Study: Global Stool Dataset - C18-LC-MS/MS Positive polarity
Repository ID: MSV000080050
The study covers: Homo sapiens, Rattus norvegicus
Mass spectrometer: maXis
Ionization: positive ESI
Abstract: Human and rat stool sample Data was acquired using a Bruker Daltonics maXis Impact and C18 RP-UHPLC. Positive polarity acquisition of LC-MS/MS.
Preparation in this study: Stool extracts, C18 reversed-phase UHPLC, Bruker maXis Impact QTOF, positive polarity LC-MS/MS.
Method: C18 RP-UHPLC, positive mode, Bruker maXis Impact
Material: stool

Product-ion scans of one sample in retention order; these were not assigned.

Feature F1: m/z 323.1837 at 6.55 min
123.105; 12 / 128.093; 12 / 130.063; 11 / 136.114; 26 / 137.064; 15 / 152.042; 12 / 157.105; 15 / 159.110; 13 / 177.074; 11 / 180.101; 24 / 196.090; 13 / 206.073; 12 / 211.113; 11 / 225.089; 11 / 229.127; 11 / 239.056; 12 / 258.067; 11 / 323.181; 100

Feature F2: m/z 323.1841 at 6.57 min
108.079; 17 / 110.078; 11 / 136.110; 17 / 138.091; 18 / 148.082; 12 / 149.021; 17 / 162.088; 17 / 180.103; 28 / 180.133; 12 / 181.107; 12 / 196.105; 17 / 217.136; 12 / 221.207; 15 / 234.176; 11 / 238.731; 11 / 240.876; 12 / 317.106; 14 / 323.185; 100

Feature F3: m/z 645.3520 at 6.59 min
148.075; 7 / 168.101; 6 / 180.103; 100 / 181.106; 13 / 289.156; 8 / 293.192; 5 / 305.188; 6 / 308.116; 5 / 323.180; 16 / 335.197; 5 / 355.167; 5 / 373.189; 6 / 384.224; 5 / 400.175; 7 / 402.246; 8 / 432.210; 8 / 462.233; 5 / 520.248; 5

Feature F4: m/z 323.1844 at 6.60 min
93.071; 5 / 101.001; 4 / 105.071; 11 / 110.061; 5 / 133.102; 7 / 134.099; 5 / 136.115; 5 / 149.021; 6 / 150.071; 5 / 159.119; 7 / 166.088; 4 / 173.058; 5 / 174.048; 5 / 177.088; 7 / 180.101; 7 / 220.095; 5 / 321.261; 7 / 323.185; 100

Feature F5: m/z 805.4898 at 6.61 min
148.113; 24 / 165.138; 10 / 180.102; 100 / 181.106; 8 / 192.101; 6 / 209.128; 37 / 210.132; 6 / 293.187; 7 / 305.187; 47 / 306.191; 8 / 388.225; 17 / 389.231; 6 / 501.308; 12 / 502.311; 4 / 513.309; 77 / 514.312; 28 / 515.314; 4 / 617.331; 8

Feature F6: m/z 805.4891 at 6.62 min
148.114; 26 / 149.117; 5 / 165.139; 8 / 180.102; 100 / 181.105; 7 / 209.129; 34 / 293.186; 8 / 305.188; 37 / 306.192; 11 / 388.224; 17 / 389.221; 5 / 492.251; 5 / 501.306; 12 / 502.311; 6 / 513.310; 67 / 514.310; 23 / 515.309; 8 / 617.335; 11

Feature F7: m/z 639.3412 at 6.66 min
126.092; 7 / 138.089; 6 / 164.075; 6 / 168.066; 12 / 168.101; 13 / 180.101; 100 / 181.108; 10 / 222.113; 23 / 223.113; 8 / 291.167; 7 / 293.186; 8 / 303.173; 11 / 345.182; 16 / 347.161; 45 / 373.175; 9 / 374.182; 6 / 469.257; 6 / 470.267; 10

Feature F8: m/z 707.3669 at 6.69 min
126.092; 14 / 180.102; 38 / 275.177; 18 / 287.138; 19 / 292.123; 13 / 299.136; 13 / 343.156; 16 / 397.177; 13 / 439.181; 17 / 457.195; 16 / 458.200; 15 / 470.262; 20 / 522.254; 18 / 564.270; 21 / 582.285; 36 / 583.295; 23 / 595.351; 15 / 707.367; 100

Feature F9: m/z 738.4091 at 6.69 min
126.093; 4 / 168.100; 5 / 180.102; 100 / 181.104; 12 / 305.184; 8 / 309.147; 4 / 368.195; 4 / 434.230; 31 / 435.229; 8

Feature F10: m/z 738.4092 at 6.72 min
126.089; 3 / 166.085; 4 / 180.102; 100 / 181.105; 14 / 206.077; 4 / 305.190; 14 / 309.147; 4 / 434.228; 26 / 435.232; 9 / 451.314; 3

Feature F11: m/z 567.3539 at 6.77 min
108.086; 7 / 126.092; 13 / 134.100; 8 / 150.087; 7 / 180.102; 100 / 181.106; 18 / 196.099; 6 / 208.042; 6 / 220.141; 7 / 254.085; 7 / 303.091; 7 / 455.233; 6 / 505.132; 11 / 506.137; 9 / 564.146; 22 / 565.147; 16 / 565.251; 7 / 565.286; 6

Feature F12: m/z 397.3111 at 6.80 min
105.073; 58 / 145.104; 62 / 159.084; 64 / 160.119; 60 / 161.137; 62 / 169.101; 65 / 183.117; 65 / 193.106; 62 / 197.133; 100 / 199.149; 76 / 211.149; 83 / 251.181; 83 / 279.215; 60 / 290.159; 55 / 361.289; 77 / 379.297; 90 / 395.237; 96 / 395.267; 63

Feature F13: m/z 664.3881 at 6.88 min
168.109; 19 / 180.104; 48 / 212.124; 16 / 285.133; 17 / 297.134; 17 / 305.186; 17 / 336.148; 17 / 345.168; 22 / 397.241; 21 / 414.217; 42 / 415.225; 54 / 470.218; 17 / 525.286; 30 / 540.312; 41 / 541.313; 30 / 541.410; 20 / 590.306; 23 / 664.389; 100

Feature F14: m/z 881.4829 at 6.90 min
168.104; 6 / 180.103; 12 / 293.184; 5 / 301.152; 5 / 420.222; 3 / 464.219; 100 / 465.223; 29 / 466.227; 9 / 587.284; 5 / 589.305; 51 / 590.309; 31 / 591.314; 8 / 629.296; 4 / 754.384; 13 / 755.392; 5 / 756.397; 6 / 879.469; 5 / 881.482; 21

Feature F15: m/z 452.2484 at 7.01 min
134.101; 31 / 152.059; 41 / 159.115; 33 / 160.075; 76 / 166.084; 35 / 180.102; 45 / 193.121; 70 / 213.129; 36 / 217.123; 34 / 245.162; 49 / 253.195; 30 / 257.155; 49 / 265.132; 30 / 271.210; 31 / 301.221; 32 / 307.145; 33 / 325.154; 71 / 331.228; 100

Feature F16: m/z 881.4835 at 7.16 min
136.080; 3 / 180.100; 11 / 194.114; 4 / 291.178; 4 / 297.119; 5 / 319.198; 4 / 347.155; 5 / 420.234; 4 / 464.219; 100 / 465.223; 38 / 466.223; 9 / 589.307; 76 / 590.310; 20 / 591.320; 9 / 713.415; 4 / 756.399; 6 / 757.416; 5 / 881.482; 26

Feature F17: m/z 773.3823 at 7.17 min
180.101; 62 / 189.095; 14 / 259.089; 14 / 291.174; 14 / 314.144; 43 / 315.146; 39 / 356.117; 51 / 358.130; 100 / 359.132; 24 / 439.226; 20 / 440.251; 18 / 441.256; 15 / 479.220; 22 / 481.200; 17 / 483.217; 38 / 523.212; 15 / 648.298; 36 / 773.372; 38

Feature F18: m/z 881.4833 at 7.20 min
180.102; 7 / 259.175; 5 / 297.123; 8 / 299.141; 4 / 300.135; 3 / 370.204; 4 / 420.240; 4 / 458.235; 5 / 464.219; 100 / 465.222; 31 / 466.227; 10 / 589.303; 59 / 590.309; 24 / 591.305; 10 / 756.398; 7 / 757.401; 5 / 758.412; 3 / 881.485; 32

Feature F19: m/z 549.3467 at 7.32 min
124.075; 3 / 126.092; 4 / 132.080; 4 / 134.097; 26 / 135.102; 3 / 150.092; 3 / 180.103; 100 / 181.106; 16 / 255.151; 4 / 257.165; 42 / 258.170; 9 / 299.175; 7 / 305.186; 4 / 424.259; 5

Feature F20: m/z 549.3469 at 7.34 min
124.073; 6 / 126.089; 7 / 132.078; 5 / 134.096; 27 / 180.102; 100 / 181.105; 15 / 255.150; 9 / 257.165; 45 / 257.219; 5 / 258.168; 8 / 299.177; 6 / 300.187; 12 / 301.186; 6 / 422.247; 4 / 423.246; 5 / 424.266; 6 / 546.360; 6 / 547.363; 8

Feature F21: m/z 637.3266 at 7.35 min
138.058; 5 / 168.099; 6 / 178.073; 5 / 180.101; 30 / 181.106; 7 / 208.136; 5 / 257.169; 5 / 269.148; 6 / 285.167; 5 / 315.173; 6 / 316.173; 5 / 341.172; 5 / 345.147; 100 / 345.199; 7 / 346.148; 22 / 480.196; 5 / 492.249; 7 / 635.424; 5

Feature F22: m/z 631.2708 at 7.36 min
126.086; 10 / 148.074; 10 / 163.040; 10 / 180.105; 20 / 216.100; 13 / 285.102; 10 / 285.150; 11 / 297.234; 12 / 299.140; 11 / 315.168; 32 / 341.183; 34 / 368.126; 16 / 462.196; 12 / 488.175; 24 / 489.168; 15 / 506.183; 100 / 507.188; 30 / 629.395; 10

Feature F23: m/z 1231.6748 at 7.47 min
180.102; 5 / 305.189; 3 / 331.138; 7 / 349.145; 12 / 367.157; 8 / 385.146; 4 / 456.218; 16 / 457.225; 4 / 510.231; 45 / 511.232; 12 / 633.301; 6 / 635.315; 100 / 636.318; 36 / 637.317; 8 / 940.509; 3 / 1229.657; 6 / 1231.672; 44

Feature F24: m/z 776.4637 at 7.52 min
180.103; 100 / 181.106; 15 / 303.170; 6 / 305.186; 15 / 306.190; 5 / 359.198; 27 / 360.201; 5 / 484.284; 83 / 485.287; 30 / 486.289; 4

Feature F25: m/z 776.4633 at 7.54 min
180.103; 100 / 181.106; 13 / 303.172; 8 / 305.187; 13 / 306.193; 3 / 359.198; 23 / 360.201; 7 / 484.285; 80 / 485.286; 32 / 486.290; 4

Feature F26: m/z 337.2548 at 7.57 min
131.085; 15 / 134.030; 21 / 159.115; 14 / 163.129; 15 / 180.103; 100 / 181.107; 21 / 195.115; 15 / 196.072; 20 / 198.082; 15 / 206.049; 70 / 222.043; 19 / 224.059; 77 / 240.118; 14 / 242.070; 30 / 247.242; 14 / 299.230; 15 / 317.250; 15 / 335.223; 18

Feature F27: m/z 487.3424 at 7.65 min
119.086; 43 / 135.117; 36 / 145.100; 39 / 147.120; 41 / 149.093; 37 / 175.149; 60 / 180.104; 32 / 185.134; 63 / 187.151; 52 / 189.165; 57 / 199.152; 38 / 200.150; 36 / 201.164; 41 / 203.145; 48 / 205.162; 43 / 249.157; 34 / 423.328; 36 / 487.347; 100

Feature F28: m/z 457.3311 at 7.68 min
107.089; 30 / 109.104; 38 / 133.101; 32 / 135.120; 26 / 145.103; 40 / 147.118; 27 / 161.131; 22 / 165.091; 42 / 173.133; 27 / 175.150; 36 / 180.105; 35 / 185.131; 37 / 187.151; 27 / 191.142; 49 / 201.168; 45 / 245.150; 22 / 263.082; 33 / 457.335; 100

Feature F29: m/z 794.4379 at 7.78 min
137.131; 35 / 141.021; 34 / 144.031; 42 / 162.041; 48 / 180.103; 46 / 191.179; 45 / 201.167; 47 / 205.196; 54 / 217.199; 36 / 244.047; 49 / 247.171; 57 / 261.189; 46 / 262.057; 100 / 280.067; 85 / 338.077; 45 / 393.349; 41 / 439.356; 88 / 440.364; 75

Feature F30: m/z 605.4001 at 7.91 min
180.097; 21 / 195.135; 18 / 309.258; 34 / 355.267; 34 / 357.283; 20 / 392.249; 77 / 392.749; 48 / 393.249; 30 / 400.249; 17 / 401.254; 100 / 401.753; 90 / 410.260; 58 / 410.760; 52 / 411.242; 16 / 414.267; 18 / 429.235; 46 / 447.244; 42 / 465.247; 29

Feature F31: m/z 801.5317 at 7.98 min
411.255; 100 / 412.257; 24 / 413.268; 25 / 414.271; 7

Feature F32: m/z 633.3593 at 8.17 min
121.099; 13 / 130.087; 13 / 131.087; 14 / 135.115; 11 / 141.071; 10 / 144.101; 13 / 145.101; 14 / 157.050; 11 / 164.036; 14 / 168.104; 10 / 291.179; 10 / 355.275; 10 / 357.286; 11 / 411.254; 12 / 429.723; 9 / 456.316; 12 / 504.317; 14 / 633.364; 100

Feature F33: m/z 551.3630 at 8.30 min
122.097; 4 / 124.075; 6 / 126.090; 5 / 134.096; 5 / 136.112; 61 / 137.115; 10 / 180.103; 100 / 181.107; 18 / 182.111; 5 / 259.181; 48 / 259.224; 4 / 260.184; 11 / 301.190; 9 / 305.189; 10 / 426.277; 19 / 427.283; 4 / 508.280; 4 / 515.351; 3

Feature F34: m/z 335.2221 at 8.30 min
97.065; 18 / 105.068; 18 / 107.087; 15 / 109.103; 18 / 121.100; 27 / 137.062; 24 / 138.094; 17 / 151.105; 16 / 152.081; 24 / 155.077; 15 / 156.091; 17 / 203.176; 17 / 205.093; 15 / 216.126; 20 / 253.162; 23 / 254.080; 15 / 327.203; 16 / 335.220; 100

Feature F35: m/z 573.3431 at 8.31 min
113.057; 9 / 116.074; 10 / 146.058; 10 / 148.074; 19 / 151.078; 10 / 162.114; 20 / 168.104; 14 / 180.102; 12 / 201.166; 10 / 202.086; 100 / 203.089; 9 / 315.168; 61 / 316.167; 15 / 327.169; 26 / 328.166; 11 / 483.302; 11 / 563.268; 18 / 571.279; 10

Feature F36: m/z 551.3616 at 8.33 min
121.087; 7 / 124.077; 10 / 135.103; 7 / 136.112; 48 / 137.114; 8 / 180.102; 100 / 181.104; 14 / 187.149; 7 / 247.170; 6 / 259.181; 33 / 260.180; 9 / 301.188; 11 / 302.187; 6 / 305.188; 7 / 426.273; 13 / 549.332; 12 / 549.377; 10 / 551.369; 7

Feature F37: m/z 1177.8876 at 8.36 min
339.270; 9 / 357.283; 100 / 358.285; 44 / 359.287; 4 / 375.292; 29 / 376.294; 7 / 393.302; 3 / 767.585; 3 / 785.598; 24 / 786.599; 10

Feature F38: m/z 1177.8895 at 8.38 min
339.270; 11 / 357.284; 100 / 358.285; 58 / 359.287; 6 / 375.292; 35 / 376.295; 8 / 393.301; 4 / 767.586; 4 / 785.598; 25 / 786.600; 11

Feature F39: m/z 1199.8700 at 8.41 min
413.268; 20 / 414.270; 4 / 415.284; 100 / 416.287; 28 / 417.290; 5 / 433.293; 11 / 807.579; 11 / 808.580; 9

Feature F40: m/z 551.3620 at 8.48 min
126.091; 3 / 136.113; 29 / 180.103; 100 / 181.105; 14 / 259.181; 21 / 260.184; 4 / 301.192; 4 / 305.186; 5 / 426.276; 6

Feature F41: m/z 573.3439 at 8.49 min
146.059; 17 / 148.073; 17 / 202.084; 100 / 203.087; 8 / 204.093; 4 / 223.150; 5 / 269.186; 4 / 277.218; 4 / 281.165; 11 / 283.182; 7 / 315.168; 82 / 316.170; 13 / 317.182; 4 / 327.168; 39 / 328.172; 9 / 448.256; 9 / 571.364; 4 / 573.347; 20

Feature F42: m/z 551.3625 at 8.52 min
126.089; 3 / 136.113; 23 / 137.115; 4 / 138.095; 3 / 180.103; 100 / 181.106; 10 / 259.182; 13 / 261.198; 5 / 301.194; 4 / 305.185; 5 / 426.276; 6

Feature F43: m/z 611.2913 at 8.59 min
105.069; 5 / 119.087; 4 / 126.090; 4 / 151.078; 5 / 163.148; 6 / 227.073; 5 / 280.195; 7 / 280.230; 5 / 312.164; 5 / 335.190; 4 / 337.238; 5 / 357.281; 7 / 466.257; 5 / 552.269; 4 / 608.376; 5 / 609.333; 5 / 609.401; 7 / 611.289; 100

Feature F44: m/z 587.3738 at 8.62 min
109.103; 15 / 135.081; 16 / 137.055; 18 / 144.100; 21 / 183.119; 16 / 245.227; 26 / 253.199; 25 / 263.241; 17 / 285.188; 16 / 331.191; 14 / 357.277; 16 / 365.267; 28 / 366.264; 20 / 398.275; 15 / 415.294; 18 / 420.181; 14 / 585.354; 14 / 587.376; 100

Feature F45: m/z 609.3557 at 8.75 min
121.099; 8 / 133.100; 8 / 181.100; 8 / 193.082; 8 / 269.158; 10 / 277.218; 7 / 301.155; 11 / 305.174; 8 / 311.152; 8 / 335.208; 8 / 357.279; 16 / 373.237; 9 / 449.262; 15 / 484.272; 100 / 485.275; 42 / 486.272; 16 / 491.285; 8 / 609.364; 32

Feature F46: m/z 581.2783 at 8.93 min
109.067; 4 / 123.118; 8 / 147.121; 5 / 162.023; 4 / 182.074; 8 / 187.143; 4 / 209.109; 6 / 286.163; 4 / 303.170; 7 / 311.131; 7 / 313.166; 4 / 478.238; 6 / 508.328; 4 / 537.249; 11 / 539.338; 5 / 563.263; 6 / 564.267; 5 / 581.275; 100

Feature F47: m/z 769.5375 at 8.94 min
165.094; 31 / 168.104; 14 / 310.139; 11 / 328.151; 15 / 333.048; 13 / 402.188; 11 / 423.326; 14 / 590.424; 100 / 591.424; 56 / 592.423; 17 / 606.407; 13 / 608.429; 43 / 609.431; 29 / 624.419; 15 / 625.419; 13 / 626.446; 20 / 627.448; 11 / 715.506; 16

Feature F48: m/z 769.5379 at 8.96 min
133.101; 17 / 159.087; 11 / 165.089; 33 / 180.103; 19 / 315.037; 11 / 375.254; 9 / 376.255; 10 / 590.423; 100 / 591.426; 34 / 592.431; 27 / 606.415; 12 / 608.434; 50 / 609.436; 19 / 610.434; 10 / 626.444; 14 / 715.499; 17 / 716.515; 9 / 717.516; 10

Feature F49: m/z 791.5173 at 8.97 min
155.069; 17 / 162.117; 10 / 166.099; 10 / 178.089; 10 / 273.141; 10 / 298.222; 10 / 299.146; 13 / 345.208; 10 / 366.829; 10 / 375.252; 15 / 408.188; 11 / 465.191; 13 / 494.164; 10 / 501.341; 10 / 517.734; 10 / 642.737; 11 / 789.491; 16 / 791.522; 100

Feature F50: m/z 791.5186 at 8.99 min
125.062; 26 / 136.075; 19 / 162.116; 20 / 205.116; 18 / 253.086; 20 / 277.190; 18 / 335.219; 24 / 339.286; 19 / 342.261; 17 / 353.226; 17 / 375.254; 17 / 424.117; 16 / 459.336; 22 / 470.242; 17 / 584.254; 20 / 669.296; 17 / 789.489; 31 / 791.516; 100

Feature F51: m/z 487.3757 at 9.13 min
135.074; 8 / 143.087; 6 / 145.100; 7 / 157.100; 6 / 159.115; 7 / 163.150; 7 / 171.117; 8 / 173.132; 8 / 191.186; 7 / 193.105; 7 / 203.186; 7 / 233.158; 8 / 247.163; 8 / 395.328; 6 / 396.343; 7 / 485.281; 10 / 485.336; 9 / 487.375; 100

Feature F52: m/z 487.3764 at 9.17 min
107.086; 4 / 135.117; 5 / 141.100; 3 / 149.096; 4 / 153.091; 3 / 157.099; 3 / 159.112; 3 / 181.045; 3 / 181.087; 4 / 199.150; 3 / 209.134; 4 / 242.127; 4 / 245.143; 3 / 395.317; 4 / 423.338; 3 / 485.313; 6 / 485.355; 4 / 487.376; 100

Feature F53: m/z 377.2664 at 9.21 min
91.053; 13 / 105.069; 24 / 107.084; 20 / 115.070; 14 / 119.086; 23 / 126.067; 14 / 149.135; 18 / 157.103; 13 / 161.128; 23 / 175.113; 14 / 180.984; 13 / 203.181; 14 / 217.199; 16 / 274.140; 15 / 357.278; 18 / 363.232; 17 / 375.250; 25 / 377.270; 100

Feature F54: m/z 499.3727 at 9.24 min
108.081; 8 / 135.121; 7 / 149.095; 12 / 165.090; 19 / 177.170; 7 / 187.144; 8 / 246.938; 9 / 249.189; 10 / 264.142; 7 / 313.175; 8 / 337.282; 13 / 347.264; 9 / 363.399; 7 / 415.327; 9 / 445.238; 8 / 469.373; 7 / 497.357; 18 / 499.377; 100

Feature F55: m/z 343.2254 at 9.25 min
145.101; 9 / 155.955; 9 / 158.032; 9 / 161.113; 9 / 170.093; 9 / 181.056; 11 / 199.108; 10 / 201.167; 9 / 205.123; 11 / 206.048; 9 / 229.121; 10 / 231.107; 16 / 245.127; 10 / 247.167; 9 / 270.097; 12 / 298.194; 9 / 341.208; 11 / 343.225; 100

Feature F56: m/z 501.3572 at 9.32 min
159.124; 7 / 161.090; 10 / 161.145; 10 / 189.128; 7 / 189.166; 11 / 190.171; 8 / 194.128; 10 / 209.127; 8 / 260.146; 8 / 299.204; 8 / 337.277; 10 / 353.267; 10 / 391.175; 9 / 415.317; 9 / 450.290; 8 / 499.297; 8 / 499.373; 100 / 501.357; 64

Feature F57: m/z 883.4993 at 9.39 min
180.102; 37 / 181.102; 4 / 287.140; 11 / 288.142; 3 / 299.139; 100 / 300.145; 23 / 301.150; 4 / 305.187; 19 / 307.192; 3 / 464.222; 5 / 465.222; 5 / 589.298; 3 / 591.320; 72 / 592.321; 22 / 593.326; 5 / 756.401; 7

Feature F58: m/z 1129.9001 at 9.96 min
195.138; 3 / 323.274; 4 / 341.285; 13 / 342.287; 3 / 359.297; 100 / 360.299; 24 / 361.302; 3

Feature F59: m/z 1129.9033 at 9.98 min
149.133; 5 / 163.149; 4 / 169.122; 4 / 177.164; 4 / 191.180; 4 / 195.138; 6 / 209.154; 5 / 223.169; 4 / 245.226; 4 / 249.185; 5 / 263.201; 5 / 323.274; 7 / 341.285; 21 / 342.288; 5 / 359.299; 100 / 360.300; 42 / 361.302; 5

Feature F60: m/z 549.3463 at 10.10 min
180.101; 18 / 257.165; 100 / 258.168; 22 / 259.172; 4

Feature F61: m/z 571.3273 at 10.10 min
111.047; 9 / 121.098; 8 / 148.072; 37 / 202.084; 100 / 203.086; 17 / 261.128; 10 / 279.150; 13 / 283.173; 10 / 286.139; 9 / 293.203; 12 / 301.142; 21 / 315.168; 100 / 315.232; 8 / 316.169; 21 / 327.170; 37 / 328.169; 16 / 439.327; 8 / 569.284; 15

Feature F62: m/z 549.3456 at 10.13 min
161.133; 3 / 180.102; 11 / 229.168; 4 / 257.165; 100 / 258.168; 17 / 297.167; 3

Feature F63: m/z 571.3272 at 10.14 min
131.091; 21 / 140.073; 34 / 145.099; 25 / 148.069; 32 / 193.038; 23 / 202.082; 76 / 203.081; 23 / 239.173; 26 / 277.217; 34 / 279.159; 26 / 293.258; 21 / 315.170; 100 / 327.171; 71 / 339.098; 21 / 537.236; 21 / 556.352; 21 / 569.273; 39 / 569.351; 31

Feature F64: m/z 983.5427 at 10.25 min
155.069; 2 / 161.135; 2 / 180.097; 2 / 357.275; 2 / 397.276; 4 / 398.262; 1 / 449.266; 2 / 485.368; 1 / 505.347; 1 / 523.339; 2 / 539.798; 1 / 594.387; 1 / 609.236; 1 / 694.451; 1 / 787.561; 2 / 854.028; 1 / 981.703; 2 / 983.547; 100

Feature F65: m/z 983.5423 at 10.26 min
155.069; 2 / 173.085; 2 / 174.093; 2 / 357.278; 3 / 397.273; 5 / 398.274; 2 / 463.208; 2 / 485.345; 3 / 499.255; 2 / 503.334; 2 / 523.359; 2 / 533.369; 2 / 605.233; 3 / 612.413; 2 / 697.379; 2 / 913.057; 2 / 956.523; 2 / 983.542; 100

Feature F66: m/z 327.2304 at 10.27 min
95.083; 13 / 117.076; 13 / 119.083; 12 / 121.097; 12 / 149.140; 12 / 161.130; 18 / 163.044; 12 / 174.140; 13 / 229.160; 13 / 235.154; 14 / 239.129; 14 / 258.146; 18 / 275.155; 22 / 276.156; 13 / 283.173; 26 / 311.135; 12 / 325.210; 33 / 327.230; 100

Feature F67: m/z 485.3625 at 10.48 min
107.087; 4 / 149.098; 4 / 171.120; 5 / 187.154; 4 / 189.163; 6 / 199.145; 5 / 213.086; 4 / 233.146; 4 / 300.154; 4 / 315.224; 4 / 321.211; 4 / 321.277; 21 / 322.280; 8 / 339.224; 5 / 357.234; 5 / 358.242; 4 / 483.348; 6 / 485.359; 100

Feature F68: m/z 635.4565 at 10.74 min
161.130; 6 / 253.246; 7 / 263.242; 7 / 281.245; 8 / 299.200; 6 / 299.257; 16 / 321.241; 64 / 322.248; 12 / 335.256; 9 / 337.162; 8 / 337.207; 38 / 337.267; 14 / 338.211; 14 / 355.215; 100 / 356.219; 20 / 373.227; 37 / 374.227; 19 / 635.449; 19

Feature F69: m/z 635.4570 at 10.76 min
245.223; 11 / 271.125; 9 / 281.245; 14 / 321.240; 60 / 322.245; 15 / 327.225; 11 / 328.231; 13 / 335.133; 10 / 335.257; 10 / 337.207; 74 / 338.209; 11 / 355.215; 100 / 356.220; 20 / 357.222; 10 / 373.227; 44 / 374.227; 11 / 375.240; 13 / 635.459; 20

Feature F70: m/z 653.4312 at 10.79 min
189.013; 14 / 215.057; 16 / 271.082; 30 / 285.103; 15 / 289.092; 17 / 299.123; 18 / 321.243; 72 / 353.175; 16 / 355.185; 20 / 359.257; 14 / 371.189; 100 / 372.194; 38 / 373.190; 34 / 373.236; 14 / 374.195; 28 / 375.186; 27 / 389.203; 14 / 653.422; 22

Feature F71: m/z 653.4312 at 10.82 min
145.099; 20 / 185.008; 19 / 215.058; 32 / 229.193; 20 / 251.192; 18 / 271.086; 18 / 321.243; 93 / 337.204; 27 / 350.153; 20 / 353.174; 24 / 355.186; 31 / 355.215; 62 / 359.256; 20 / 370.200; 18 / 371.189; 100 / 372.191; 29 / 373.194; 30 / 376.185; 21

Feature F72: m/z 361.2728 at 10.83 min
95.085; 18 / 98.977; 20 / 109.101; 16 / 123.112; 14 / 137.129; 14 / 161.064; 12 / 175.125; 12 / 189.046; 11 / 189.118; 18 / 189.152; 11 / 198.130; 28 / 209.113; 13 / 209.146; 11 / 243.167; 13 / 259.111; 11 / 321.226; 12 / 355.217; 23 / 361.274; 100

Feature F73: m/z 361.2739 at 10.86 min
98.976; 11 / 102.970; 7 / 123.119; 7 / 141.128; 5 / 141.154; 4 / 149.137; 6 / 150.112; 4 / 155.077; 5 / 159.111; 6 / 177.114; 5 / 191.110; 5 / 198.132; 8 / 199.126; 5 / 236.252; 4 / 279.131; 4 / 306.124; 6 / 315.226; 5 / 361.273; 100

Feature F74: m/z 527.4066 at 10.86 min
98.976; 21 / 159.112; 6 / 168.119; 6 / 177.121; 11 / 189.122; 51 / 190.126; 6 / 198.127; 100 / 199.135; 8 / 207.132; 13 / 261.265; 6 / 289.178; 6 / 328.776; 5 / 335.228; 6 / 358.265; 82 / 358.768; 14 / 359.270; 9 / 377.235; 25 / 378.238; 9
